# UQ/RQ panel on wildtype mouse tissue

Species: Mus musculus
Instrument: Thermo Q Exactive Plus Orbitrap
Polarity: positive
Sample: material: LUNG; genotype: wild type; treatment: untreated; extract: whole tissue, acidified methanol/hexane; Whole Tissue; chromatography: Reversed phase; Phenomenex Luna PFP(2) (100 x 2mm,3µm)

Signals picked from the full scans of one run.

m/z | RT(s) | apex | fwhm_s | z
774.443 | 539 | 1.2e5 | 46 | -
925.709 | 539 | 8.4e4 | 7 | -
923.776 | 548 | 9.9e4 | 17 | -
615.623 | 551 | 7.1e4 | 7 | -
871.727 | 561 | 7.0e4 | 26 | -
915.707 | 563 | 7.5e4 | 66 | -
615.623 | 573 | 8.3e4 | 2 | -
774.439 | 573 | 8.9e4 | 1 | -
923.775 | 576 | 1.2e5 | 13 | -
923.744 | 576 | 7.5e4 | 2 | -
814.535 | 582 | 8.3e4 | 3 | -
772.529 | 582 | 9.2e5 | 5 | 1
738.509 | 582 | 6.7e5 | 5 | 1
776.561 | 582 | 2.3e5 | 6 | 1
746.506 | 582 | 1.9e5 | 5 | 1
829.450 | 582 | 1.1e5 | 3 | 1
794.579 | 582 | 1.1e5 | 8 | -
769.562 | 582 | 8.2e4 | 8 | -
752.561 | 583 | 5.7e5 | 7 | 1
778.576 | 583 | 5.4e5 | 7 | 1
796.588 | 583 | 3.1e5 | 10 | 1
728.561 | 583 | 2.5e5 | 9 | 1
770.575 | 583 | 2.3e5 | 7 | 1
788.503 | 583 | 1.7e5 | 4 | 1
744.564 | 583 | 1.2e5 | 8 | 1
730.570 | 583 | 1.2e5 | 11 | 1
822.446 | 583 | 8.0e4 | 1 | -
724.526 | 583 | 7.3e4 | 2 | 1
762.599 | 583 | 7.3e4 | 2 | -
625.392 | 584 | 7.4e4 | 2 | -
697.900 | 584 | 1.3e5 | 3 | 2
698.905 | 584 | 1.0e5 | 3 | 2
859.426 | 585 | 8.8e4 | 2 | -
810.608 | 585 | 2.5e5 | 9 | -
821.443 | 585 | 2.4e5 | 5 | 1
834.624 | 585 | 7.5e4 | 4 | -
736.583 | 585 | 1.5e5 | 14 | -
786.616 | 586 | 2.9e5 | 6 | -
732.555 | 586 | 2.0e5 | 14 | -
820.443 | 586 | 1.7e5 | 4 | -
859.415 | 586 | 8.1e4 | 1 | -
808.604 | 586 | 7.6e4 | 9 | -
702.545 | 586 | 2.9e5 | 12 | -
758.573 | 586 | 2.6e5 | 13 | 1
714.511 | 586 | 1.9e5 | 8 | 1
788.526 | 586 | 1.3e5 | 3 | -
762.615 | 586 | 1.1e5 | 9 | -
784.598 | 586 | 8.3e4 | 10 | -
761.593 | 586 | 3.9e5 | 12 | -
811.607 | 586 | 1.1e5 | 9 | -
787.614 | 586 | 1.2e5 | 9 | -
722.513 | 586 | 1.1e6 | 16 | 1
764.524 | 587 | 5.7e6 | 17 | 1
839.570 | 587 | 7.8e4 | 8 | -
836.540 | 587 | 3.5e5 | 13 | 1
605.550 | 588 | 9.5e4 | 16 | 1
623.503 | 588 | 4.9e5 | 15 | 1
838.559 | 588 | 1.7e5 | 13 | -
786.604 | 588 | 1.9e5 | 7 | -
883.554 | 588 | 7.7e4 | 9 | 1
814.546 | 588 | 1.0e5 | 26 | -
857.413 | 588 | 1.2e5 | 10 | -
840.572 | 589 | 9.9e4 | 15 | -
788.503 | 589 | 1.1e5 | 1 | -
856.413 | 590 | 1.4e5 | 8 | -
854.416 | 590 | 2.7e5 | 8 | -
880.429 | 591 | 7.4e4 | 11 | -
855.420 | 591 | 1.4e5 | 8 | -
788.502 | 593 | 7.6e4 | 4 | -
787.485 | 596 | 9.3e4 | 8 | -
649.520 | 597 | 8.6e4 | 31 | -
791.543 | 599 | 9.1e5 | 38 | -
881.518 | 601 | 9.1e4 | 5 | 1
835.509 | 601 | 7.8e4 | 3 | -
909.548 | 601 | 9.6e4 | 5 | 1
786.497 | 602 | 7.5e5 | 5 | 1
756.555 | 602 | 1.7e5 | 5 | -
834.493 | 602 | 1.5e5 | 3 | -
744.482 | 602 | 9.3e4 | 4 | 1
812.523 | 602 | 4.1e5 | 7 | 1
784.469 | 602 | 9.0e4 | 3 | -
808.475 | 602 | 2.9e5 | 3 | 1
762.495 | 602 | 2.4e5 | 6 | 1
757.559 | 602 | 7.4e4 | 5 | -
802.468 | 604 | 1.3e5 | 3 | 1
790.539 | 608 | 1.8e6 | 38 | -
787.479 | 610 | 7.2e4 | 3 | -
741.527 | 613 | 1.3e6 | 36 | -
740.524 | 614 | 2.8e6 | 35 | -
600.509 | 614 | 8.2e4 | 37 | -
743.538 | 616 | 6.9e4 | 18 | -
691.511 | 619 | 1.4e5 | 41 | -
771.508 | 622 | 2.0e5 | 47 | -
690.507 | 622 | 3.3e5 | 42 | -
608.514 | 626 | 7.8e4 | 42 | -
748.528 | 626 | 8.5e6 | 47 | 1
766.537 | 633 | 1.8e6 | 52 | -
746.580 | 633 | 1.3e5 | 29 | -
607.507 | 633 | 1.7e5 | 44 | -
796.576 | 633 | 1.3e5 | 1 | -
663.454 | 635 | 4.0e5 | 1 | 1
767.541 | 635 | 8.6e5 | 52 | -
796.571 | 635 | 1.3e5 | 2 | -
770.505 | 635 | 4.0e5 | 47 | -
787.608 | 636 | 8.8e4 | 33 | -
796.545 | 636 | 1.4e5 | 5 | -
626.522 | 637 | 7.9e4 | 53 | -
796.570 | 638 | 1.3e5 | 1 | -
746.563 | 638 | 1.3e5 | 7 | -
787.611 | 639 | 8.3e4 | 2 | -
808.598 | 640 | 7.1e4 | 53 | -
775.546 | 641 | 1.3e6 | 54 | -
787.599 | 642 | 8.8e4 | 1 | -
762.476 | 643 | 7.6e4 | 2 | -
680.483 | 646 | 7.1e4 | 1 | 1
663.454 | 646 | 4.3e5 | 1 | 1
796.542 | 646 | 1.3e5 | 3 | -
787.599 | 646 | 9.3e4 | 1 | -
796.549 | 646 | 1.3e5 | 4 | -
787.613 | 648 | 9.2e4 | 37 | -
796.557 | 650 | 1.2e5 | 1 | -
788.523 | 650 | 7.9e4 | 2 | -
796.576 | 651 | 1.2e5 | 1 | -
796.562 | 652 | 1.2e5 | 1 | -
746.519 | 655 | 2.1e5 | 48 | -
788.522 | 655 | 7.4e4 | 2 | -
796.572 | 655 | 1.1e5 | 1 | -
804.441 | 656 | 8.9e4 | 5 | -
804.449 | 659 | 1.2e5 | 8 | -
780.447 | 660 | 1.3e5 | 8 | -
805.446 | 660 | 9.1e4 | 8 | -
782.443 | 660 | 7.9e4 | 8 | 1
806.448 | 660 | 8.4e4 | 8 | -
781.448 | 661 | 1.0e5 | 8 | -
663.454 | 671 | 3.8e5 | 2 | 1
663.454 | 675 | 4.3e5 | 1 | 1
788.492 | 676 | 7.3e4 | 5 | -
787.610 | 685 | 8.3e4 | 4 | -
